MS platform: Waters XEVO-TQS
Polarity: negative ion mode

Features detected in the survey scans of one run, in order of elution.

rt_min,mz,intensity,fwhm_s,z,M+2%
23.45,244.235,3.1e6,26,-,-
23.45,275.220,2.8e6,21,-,-
23.45,248.908,2.8e6,16,-,-
23.45,263.504,2.4e6,26,-,-
23.49,289.432,3.7e6,76,-,-
23.49,178.550,3.7e6,21,-,-
23.49,218.051,3.6e6,42,-,-
23.49,212.993,3.5e6,24,-,-
23.49,118.817,3.3e6,32,-,-
23.49,185.465,3.2e6,18,-,-
23.49,241.802,2.8e6,40,-,-
23.49,264.593,2.8e6,47,-,-
23.49,290.136,2.7e6,16,-,-
23.49,225.029,2.3e6,13,-,-
23.54,270.931,3.0e6,24,-,-
23.54,221.252,2.9e6,24,-,-
23.54,296.794,2.9e6,18,-,-
23.54,158.575,2.6e6,34,-,-
23.54,220.868,2.6e6,34,-,-
23.58,285.527,3.4e6,18,-,-
23.58,179.382,3.2e6,29,-,-
23.58,137.704,3.1e6,18,-,-
23.58,238.793,2.9e6,21,-,-
23.58,263.633,2.8e6,18,-,-
23.58,184.824,2.7e6,21,-,-
23.58,159.216,2.3e6,40,-,-
23.63,235.784,3.1e6,40,-,-
23.63,164.914,3.1e6,29,-,-
23.63,150.765,2.7e6,16,-,-
23.67,290.008,3.6e6,58,-,-
23.67,236.361,3.6e6,32,-,-
23.67,221.316,3.1e6,24,-,-
23.67,199.101,2.7e6,34,-,-
23.67,231.495,2.6e6,24,-,-
23.71,285.975,3.6e6,95,-,-
23.71,264.145,3.5e6,79,-,-
23.71,137.640,2.9e6,21,-,-
23.71,150.893,2.7e6,37,-,-
23.71,242.314,2.5e6,45,-,-
23.76,238.857,3.7e6,87,-,-
23.76,283.670,2.6e6,26,-,-
23.76,246.347,2.4e6,16,-,-
23.76,276.948,2.3e6,18,-,-
23.80,174.901,2.9e6,26,-,-
23.80,275.220,2.9e6,18,-,-
23.80,382.639,2.4e6,37,-,-
23.85,213.057,3.2e6,26,-,-
23.89,248.972,3.7e6,34,-,-
23.89,293.337,3.7e6,74,-,-
23.89,114.592,3.5e6,18,-,-
23.89,140.713,3.4e6,26,-,-
23.89,236.040,3.3e6,26,-,-
23.89,248.908,3.1e6,21,-,-
23.89,232.519,3.1e6,24,-,-
23.89,169.267,2.9e6,45,-,-
23.89,140.649,2.8e6,18,-,-
23.89,281.045,2.5e6,26,-,-
23.93,269.266,3.4e6,32,-,-
23.93,289.816,2.8e6,13,-,-
23.93,298.714,2.8e6,11,-,-
23.98,185.977,3.8e6,124,-,-
23.98,277.076,3.7e6,55,-,-
23.98,374.637,3.7e6,16,-,-
23.98,186.169,3.6e6,55,-,-
23.98,277.012,3.0e6,34,-,-
23.98,238.665,2.6e6,18,-,-
24.02,266.513,3.8e6,16,-,-
24.02,299.098,3.7e6,37,-,-
24.02,275.092,3.2e6,66,-,-
24.02,248.780,2.9e6,45,-,-
24.02,285.591,2.9e6,29,-,-
24.02,201.342,2.8e6,21,-,-
24.02,268.690,2.8e6,26,-,-
24.02,218.243,2.8e6,26,-,-
24.02,171.316,2.6e6,21,-,-
24.02,174.645,2.2e6,29,-,-
24.07,310.365,3.5e6,42,-,-
24.07,276.948,3.3e6,32,-,-
24.07,241.994,3.1e6,87,-,-
24.07,239.241,2.9e6,26,-,-
24.07,382.767,2.4e6,63,-,-
24.11,172.852,3.3e6,26,-,-
24.11,298.778,3.1e6,13,-,-
24.11,292.633,3.0e6,45,-,-
24.11,293.401,2.5e6,53,-,-
24.15,242.250,3.6e6,32,-,-
24.15,289.752,3.1e6,18,-,-
24.15,268.114,3.1e6,37,-,-
24.15,119.201,3.0e6,24,-,-
24.15,227.078,2.8e6,18,-,-
24.15,196.668,2.6e6,32,-,-
24.20,241.354,3.5e6,47,-,-
24.20,264.209,3.1e6,26,-,-
24.20,116.512,2.8e6,40,-,-
24.20,150.957,2.8e6,40,-,-
24.20,151.021,2.7e6,76,-,-
24.20,380.975,2.7e6,21,-,-
24.20,325.537,2.6e6,26,-,-
24.20,374.573,2.1e6,21,-,-
24.24,174.773,3.6e6,47,-,-
24.24,138.152,3.0e6,84,-,-
24.24,248.716,2.7e6,29,-,-
24.24,375.021,2.5e6,24,-,-
24.24,255.886,2.4e6,24,-,-
24.29,265.425,3.0e6,24,-,-
24.29,220.036,2.8e6,32,-,-
24.29,185.208,2.7e6,24,-,-
24.29,238.601,2.6e6,13,-,-
24.29,241.802,2.5e6,18,-,-
24.33,285.847,3.7e6,47,-,-
24.33,263.440,3.1e6,32,-,-
24.33,339.493,2.9e6,26,-,-
24.33,165.042,2.7e6,16,-,-
24.33,174.709,2.7e6,24,-,-
24.33,151.149,2.5e6,37,-,-
24.37,241.866,3.7e6,37,-,-
24.37,267.666,3.5e6,24,-,-
24.37,324.641,3.4e6,37,-,-
24.37,238.985,2.7e6,11,-,-
24.37,171.380,2.6e6,16,-,-
24.37,142.954,2.3e6,24,-,-
24.42,185.977,3.4e6,13,-,-
24.42,220.996,3.3e6,29,-,-
24.42,263.504,2.7e6,32,-,-
24.42,213.185,2.6e6,18,-,-
24.42,184.888,2.5e6,45,-,-
24.42,150.829,2.4e6,16,-,-
24.46,159.216,3.5e6,16,-,-
24.46,299.226,3.5e6,26,-,-
24.46,235.848,3.4e6,26,-,-
24.46,168.627,3.3e6,66,-,-
24.46,240.586,3.1e6,29,-,-
24.46,196.732,2.4e6,16,-,-
24.46,325.601,2.2e6,18,-,-
24.50,299.034,3.7e6,47,-,-
24.50,219.139,3.2e6,29,-,-
24.50,383.215,3.2e6,29,-,-
24.50,242.058,2.6e6,24,-,-
24.50,218.115,2.6e6,16,-,-
24.50,150.893,2.6e6,26,-,-
24.50,382.959,2.6e6,16,-,-
24.50,220.740,2.2e6,32,-,-
24.55,268.818,2.4e6,26,-,-
24.59,382.831,3.8e6,71,-,-
24.59,138.088,3.3e6,61,-,-
24.59,185.465,3.2e6,34,-,-
24.59,158.511,3.1e6,37,-,-
24.59,296.986,3.0e6,34,-,-
24.64,224.901,3.6e6,26,-,-
24.64,221.188,2.7e6,21,-,-
24.68,175.029,3.6e6,24,-,-
24.68,276.820,3.0e6,40,-,-
24.68,265.361,2.9e6,21,-,-
24.68,118.625,2.8e6,24,-,-
24.68,140.585,2.5e6,29,-,-
24.72,117.217,2.8e6,21,-,-
24.72,241.930,2.7e6,21,-,-
24.77,249.036,3.4e6,37,-,-
